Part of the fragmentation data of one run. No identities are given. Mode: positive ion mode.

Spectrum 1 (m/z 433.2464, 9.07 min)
- above 20% of base peak: 119.085 137.060 141.066 267.163 284.137 331.222 373.220 433.246
- 5-20%: 159.113 165.092

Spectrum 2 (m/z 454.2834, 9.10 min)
- above 20% of base peak: 313.266
- 5-20%: 239.232 282.273 314.271
- below 5%: 98.984 109.099 176.053 201.163 247.165 283.272

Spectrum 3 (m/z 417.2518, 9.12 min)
- above 20% of base peak: 315.224 417.250
- 5-20%: 133.101 135.113 145.055 147.113 163.066 187.143 399.329 415.290

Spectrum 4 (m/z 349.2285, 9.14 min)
- above 20% of base peak: 349.228
- 5-20%: 108.046 109.067 134.967 163.147 170.998 210.109 266.118 330.288 330.946

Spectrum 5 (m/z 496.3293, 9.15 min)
- above 20% of base peak: 104.106 184.070
- 5-20%: 124.998 165.087 185.073 313.268 478.317 496.329
- below 5%: 109.098 186.074

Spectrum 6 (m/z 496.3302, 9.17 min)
- above 20% of base peak: 104.106 184.070
- 5-20%: 124.998 165.087 185.073 313.266 478.322 496.330
- below 5%: 166.060 258.104

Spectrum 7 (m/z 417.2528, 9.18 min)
- above 20% of base peak: 119.083 135.115 417.250
- 5-20%: 133.065 171.005 189.118 237.212 315.222 357.212 415.310

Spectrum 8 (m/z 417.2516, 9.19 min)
- above 20% of base peak: 315.221 417.251
- 5-20%: 119.085 152.919 161.091 165.082 199.140 243.175 316.219 339.223

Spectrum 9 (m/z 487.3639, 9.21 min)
- above 20% of base peak: 487.367
- 5-20%: 131.084 148.080 169.059 185.170 200.036 201.103 303.137 443.327 467.322

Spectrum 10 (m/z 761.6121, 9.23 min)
- above 20% of base peak: 761.613
- 5-20%: 155.071 433.256 437.184 439.197 453.653 479.237 616.318 759.578 759.617

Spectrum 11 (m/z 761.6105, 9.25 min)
- above 20% of base peak: 761.613
- 5-20%: 155.080 165.087 321.105 433.256 435.174 437.181 438.194 759.440 759.596

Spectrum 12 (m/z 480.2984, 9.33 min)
- above 20% of base peak: 165.088 166.093 339.286 340.286
- 5-20%: 111.115 137.089 177.049 287.169 308.286 370.065

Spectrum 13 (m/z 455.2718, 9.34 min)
- above 20% of base peak: 98.984 155.007 173.020 313.268 453.283
- 5-20%: 141.061 175.146 201.161 314.271 366.264

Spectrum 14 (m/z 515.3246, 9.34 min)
- above 20% of base peak: 497.306 497.358 498.316 515.324
- 5-20%: 95.090 111.077 116.966 132.135 164.070 233.050

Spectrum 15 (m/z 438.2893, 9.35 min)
- above 20% of base peak: 266.279 267.283 284.290 285.287
- 5-20%: 147.113 155.008 191.100 297.276 395.305 438.290

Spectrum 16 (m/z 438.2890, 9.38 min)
- above 20% of base peak: 266.279 267.281 284.289
- 5-20%: 95.084 147.114 155.008 200.020 279.213 391.324 438.288

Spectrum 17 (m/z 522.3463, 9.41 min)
- above 20% of base peak: 104.106 184.070 522.343
- 5-20%: 124.996 128.105 135.116 185.076 245.143 339.283 479.304

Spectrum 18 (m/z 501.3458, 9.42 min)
- above 20% of base peak: 177.055 499.365 501.347
- 5-20%: 160.074 165.051 175.150 187.142 200.104 443.254 482.319

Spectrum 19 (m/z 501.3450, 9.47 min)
- above 20% of base peak: 189.149 443.254 499.365 501.345
- 5-20%: 165.050 225.089 225.169 282.224 335.686 469.360

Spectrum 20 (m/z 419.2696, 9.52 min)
- above 20% of base peak: 419.268
- 5-20%: 107.085 110.072 131.083 135.117 151.073 173.129 243.212 317.239 359.249

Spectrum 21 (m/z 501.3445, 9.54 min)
- above 20% of base peak: 501.344
- 5-20%: 137.058 163.139 177.155 241.028 336.254 358.878 459.247 499.368
- below 5%: 184.068

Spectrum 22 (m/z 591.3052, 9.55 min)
- above 20% of base peak: 180.098 299.133 300.137
- 5-20%: 181.101 187.071 291.173 293.203 299.214 308.116 393.233

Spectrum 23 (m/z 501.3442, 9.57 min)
- above 20% of base peak: 501.344
- 5-20%: 121.105 135.025 141.000 178.088 217.114 247.160 313.265 499.338 499.369

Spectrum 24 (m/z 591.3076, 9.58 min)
- above 20% of base peak: 180.099 299.134
- 5-20%: 110.067 173.125 181.103 271.139 293.205 300.138 301.147 320.233

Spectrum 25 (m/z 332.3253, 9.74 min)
- above 20% of base peak: 117.069 145.063 162.062 177.088
- 5-20%: 105.064 115.052 123.043 137.058 178.091 240.264

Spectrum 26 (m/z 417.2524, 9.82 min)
- above 20% of base peak: 107.083 121.101 137.057 145.099 161.132 213.160 215.174 229.192 341.280 417.250

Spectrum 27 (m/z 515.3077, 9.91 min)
- above 20% of base peak: 233.186 515.308
- 5-20%: 133.101 217.152 285.019 336.126 366.396 415.202 419.179 451.262

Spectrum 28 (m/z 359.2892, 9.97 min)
- above 20% of base peak: 95.085 107.085 109.100 121.100 135.115 147.115 149.130 163.145 195.134 359.289

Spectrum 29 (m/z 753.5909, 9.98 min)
- above 20% of base peak: 359.289 360.292
- 5-20%: 135.115 149.130 163.146 177.160 195.135 249.181 323.267 341.278

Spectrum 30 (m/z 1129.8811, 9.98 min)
- above 20% of base peak: 359.290 360.292
- 5-20%: 323.267 341.279
- below 5%: 149.130 163.145 195.135 209.150 342.282 361.295

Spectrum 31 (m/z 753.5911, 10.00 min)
- above 20% of base peak: 359.289 360.292
- 5-20%: 135.115 149.130 163.146 195.135 249.180 263.197 323.268 341.277

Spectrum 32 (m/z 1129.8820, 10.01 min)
- above 20% of base peak: 359.289 360.292
- 5-20%: 323.267 341.278
- below 5%: 149.131 177.160 195.134 249.180 342.281 361.294

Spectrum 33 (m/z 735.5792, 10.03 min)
- above 20% of base peak: 249.180 277.212 359.287 360.291
- 5-20%: 149.130 163.146 195.132 223.162 323.269 341.276

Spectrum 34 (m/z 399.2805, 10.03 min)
- above 20% of base peak: 95.085 107.084 109.100 121.099 135.114 149.130 163.146 195.135 323.268 359.287

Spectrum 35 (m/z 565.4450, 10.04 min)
- above 20% of base peak: 135.115 149.129 341.276 359.287
- 5-20%: 169.119 177.161 195.136 249.180 263.192 360.292

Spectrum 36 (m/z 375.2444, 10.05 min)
- above 20% of base peak: 105.067 107.084 135.116 174.131 375.245
- 5-20%: 145.101 173.128 209.151 347.241 360.285

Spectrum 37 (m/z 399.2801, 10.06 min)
- above 20% of base peak: 107.085 121.100 135.115 149.130 161.131 163.145 175.145 195.133 323.267 359.288

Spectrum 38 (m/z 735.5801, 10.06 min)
- above 20% of base peak: 323.266 341.275 359.287 360.293
- 5-20%: 149.129 163.145 203.173 209.149 263.194 324.271

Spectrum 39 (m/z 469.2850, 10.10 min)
- above 20% of base peak: 98.985 155.008
- 5-20%: 133.103 155.039 156.012 173.016 229.046
- below 5%: 224.231 313.274 431.211

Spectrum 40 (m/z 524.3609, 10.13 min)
- above 20% of base peak: 104.107 184.070 341.296
- 5-20%: 124.999 166.080 166.131 185.073 342.299 506.352 524.359

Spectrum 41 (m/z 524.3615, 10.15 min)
- above 20% of base peak: 184.070
- 5-20%: 98.983 104.107 124.997 185.075 341.297 342.297 524.357
- below 5%: 258.106 506.351

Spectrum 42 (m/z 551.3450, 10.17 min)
- above 20% of base peak: 551.344
- 5-20%: 409.236 413.200 435.215 481.246 509.245 525.264 526.288 535.256 549.349

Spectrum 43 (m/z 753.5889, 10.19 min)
- above 20% of base peak: 339.261 357.272 358.275 359.287 360.293 375.282
- 5-20%: 135.115 195.134 341.279 376.284

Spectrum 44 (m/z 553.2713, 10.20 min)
- above 20% of base peak: 551.344 553.269
- 5-20%: 155.067 273.185 467.229 509.242 510.257 551.406
- below 5%: 465.223 551.257

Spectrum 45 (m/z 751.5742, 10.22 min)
- above 20% of base peak: 339.263 357.273 358.277 375.283
- 5-20%: 147.113 161.130 175.145 321.251 359.286 376.288

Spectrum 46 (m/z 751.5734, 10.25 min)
- above 20% of base peak: 339.263 357.273 358.276 359.287 375.283
- 5-20%: 135.115 149.131 161.129 175.145 340.265

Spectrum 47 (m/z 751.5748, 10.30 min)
- above 20% of base peak: 339.261 357.273 358.276 359.286 375.284
- 5-20%: 135.114 147.115 149.130 181.118 321.250

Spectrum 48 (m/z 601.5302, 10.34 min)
- above 20% of base peak: 149.131 247.239 265.249 283.260 284.262
- 5-20%: 135.115 139.110 153.125 163.146 266.252

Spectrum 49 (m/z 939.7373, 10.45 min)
- above 20% of base peak: 357.225 639.477 640.480
- 5-20%: 339.215 340.219 358.230 375.235 641.483
- below 5%: 376.239 643.463

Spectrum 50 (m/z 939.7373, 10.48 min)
- above 20% of base peak: 357.225 639.478 640.480
- 5-20%: 339.215 358.229 375.237 641.482
- below 5%: 340.219 376.238 638.460

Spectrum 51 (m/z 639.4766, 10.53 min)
- above 20% of base peak: 323.250 323.287 337.266 339.215 357.226 358.232 375.235 639.474
- 5-20%: 321.203 343.217

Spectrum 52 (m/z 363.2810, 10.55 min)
- above 20% of base peak: 321.205 323.246 339.216 363.282
- 5-20%: 163.145 222.157 322.209 342.248 357.232 361.233

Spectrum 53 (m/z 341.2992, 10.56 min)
- above 20% of base peak: 91.054 95.086 107.085 121.101 135.114 149.129 161.131 321.205 322.207 339.215

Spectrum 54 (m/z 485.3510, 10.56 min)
- above 20% of base peak: 321.272 485.351
- 5-20%: 208.093 322.272 339.211 357.221
- below 5%: 144.075 313.269 395.254 483.302

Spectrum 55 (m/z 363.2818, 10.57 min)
- above 20% of base peak: 120.089 135.115 247.238 321.174 321.203 323.249 339.220 361.232 363.281
- 5-20%: 322.206

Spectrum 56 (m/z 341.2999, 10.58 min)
- above 20% of base peak: 95.086 105.069 107.086 109.101 121.100 133.100 135.114 161.131 321.206 339.214

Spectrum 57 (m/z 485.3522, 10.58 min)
- above 20% of base peak: 321.270 485.349
- 5-20%: 155.009 208.096 313.267 322.274 339.210
- below 5%: 160.087 352.260 483.330

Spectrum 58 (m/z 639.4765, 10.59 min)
- above 20% of base peak: 121.100 135.115 247.237 287.268 305.279 323.250 323.289 337.266 339.215 357.226

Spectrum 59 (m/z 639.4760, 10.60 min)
- above 20% of base peak: 121.100 135.115 191.176 287.268 305.280 323.249 323.288 337.266 339.214 357.225

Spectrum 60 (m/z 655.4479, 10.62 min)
- above 20% of base peak: 299.110 321.235 336.169 337.174 338.181 339.177 354.184 355.186 356.190 359.249

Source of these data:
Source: Homo sapiens
Mass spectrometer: maXis
Study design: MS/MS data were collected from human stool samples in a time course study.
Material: stool
Method: maXis instrument, MS/MS
Title: Human Stool Study from Human Stool
